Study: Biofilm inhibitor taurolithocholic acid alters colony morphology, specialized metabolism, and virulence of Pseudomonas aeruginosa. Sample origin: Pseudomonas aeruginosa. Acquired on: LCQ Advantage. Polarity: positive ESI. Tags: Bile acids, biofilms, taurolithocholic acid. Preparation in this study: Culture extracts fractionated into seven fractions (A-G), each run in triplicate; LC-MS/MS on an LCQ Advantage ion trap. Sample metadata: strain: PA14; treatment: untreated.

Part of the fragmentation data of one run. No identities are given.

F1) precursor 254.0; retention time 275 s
peak_mz;Int.
195.0;100.0
194.0;76.9
237.0;65.4
212.0;8.9
254.0;7.9
220.1;5.9

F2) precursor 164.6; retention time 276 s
peak_mz;Int.
149.6;100.0
132.8;80.9
131.6;51.8
150.5;48.7
133.6;34.1
146.2;24.5
117.6;10.7
164.7;10.4
119.9;8.0
106.2;7.9
137.2;6.7
130.9;5.2
119.3;4.8
136.4;4.7

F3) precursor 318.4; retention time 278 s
peak_mz;Int.
286.1;100.0
263.6;46.9
254.9;43.1
309.4;14.9
300.5;14.9
282.7;12.1
244.0;11.6
256.2;10.4
287.1;8.3
226.1;7.6
310.1;6.0
180.9;5.3
250.4;5.1
277.9;4.9
277.0;3.8
147.0;3.5
213.8;3.1
227.0;3.0
227.7;3.0
264.4;2.6
283.8;2.4
299.8;2.2

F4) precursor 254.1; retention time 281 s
peak_mz;Int.
195.0;100.0
194.0;77.0
237.0;60.9
254.0;7.8
212.0;7.6
220.1;3.9

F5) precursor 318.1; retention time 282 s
peak_mz;Int.
286.1;100.0
263.6;66.6
254.9;44.8
286.7;29.5
244.2;29.5
250.9;22.7
282.8;18.3
309.7;17.8
226.1;8.8
245.1;8.1
181.1;7.8
300.3;6.6
277.3;6.0
255.9;5.2
128.9;4.6
147.0;4.5
227.1;4.4
301.1;4.1
268.4;2.4

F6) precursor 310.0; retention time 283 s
peak_mz;Int.
301.5;100.0
244.8;52.4
103.8;41.2
277.5;40.7
200.8;33.6
250.5;29.2
291.4;27.7
300.0;26.9
226.0;23.4
101.6;22.6
226.8;20.6
198.9;20.6
255.9;20.1
99.0;19.3
128.9;18.8
294.9;18.5
170.8;17.8
280.8;15.7
243.8;15.0
282.0;14.4
228.7;13.9
169.3;13.9

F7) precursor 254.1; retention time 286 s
peak_mz;Int.
195.0;100.0
194.0;74.2
237.0;68.4
254.0;12.0
211.9;6.3
195.9;4.5
219.9;3.0

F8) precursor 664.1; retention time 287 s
peak_mz;Int.
600.2;100.0
599.2;88.2
646.1;69.5
595.4;47.2
510.3;46.6
664.5;37.5
225.8;15.7
244.2;14.3
554.3;13.2
647.2;12.1
612.9;11.6
391.3;11.2

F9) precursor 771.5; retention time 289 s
peak_mz;Int.
498.6;100.0
566.6;63.8
430.8;52.1
702.3;48.0
634.6;41.3
550.4;41.2
362.6;25.5
666.7;11.9
640.4;6.2
342.0;6.0
721.8;5.9
707.4;5.6
552.4;5.4
288.4;5.3
686.5;5.3
636.5;4.9
725.2;4.8
725.9;4.8
606.2;4.0
616.4;4.0
226.4;3.9
618.4;3.6

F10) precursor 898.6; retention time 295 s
peak_mz;Int.
762.4;100.0
694.4;60.2
830.2;58.4
777.5;57.4
793.3;50.0
625.3;46.9
829.4;40.9
651.6;39.7
786.3;38.8
489.5;37.6
558.7;32.5
887.8;28.8
626.9;28.2
849.5;24.4
512.4;21.4
603.6;17.5
641.4;14.6
867.6;13.9
848.5;13.3

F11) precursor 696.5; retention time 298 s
peak_mz;Int.
628.6;100.0
492.6;91.1
424.8;90.6
526.2;83.8
631.3;82.1
639.0;78.2
429.9;48.9
491.6;44.3
288.8;43.8
534.2;40.1
696.4;36.0
560.7;35.8
410.8;32.5
594.4;22.9
443.6;14.0
643.0;12.6
650.0;12.0
627.4;12.0
450.6;8.7
652.1;6.3
567.6;4.3

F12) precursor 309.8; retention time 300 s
peak_mz;Int.
103.8;100.0
244.5;69.0
263.7;51.9
286.0;47.8
302.0;21.6
287.0;21.6
198.9;21.4
129.0;19.7
310.2;19.5
255.2;18.1
228.9;17.9
292.2;17.4
277.0;16.9
170.9;16.6
282.0;16.2
149.1;16.2
284.4;10.9
291.0;10.4
241.8;9.0
282.6;8.3
180.8;8.0
200.6;7.9
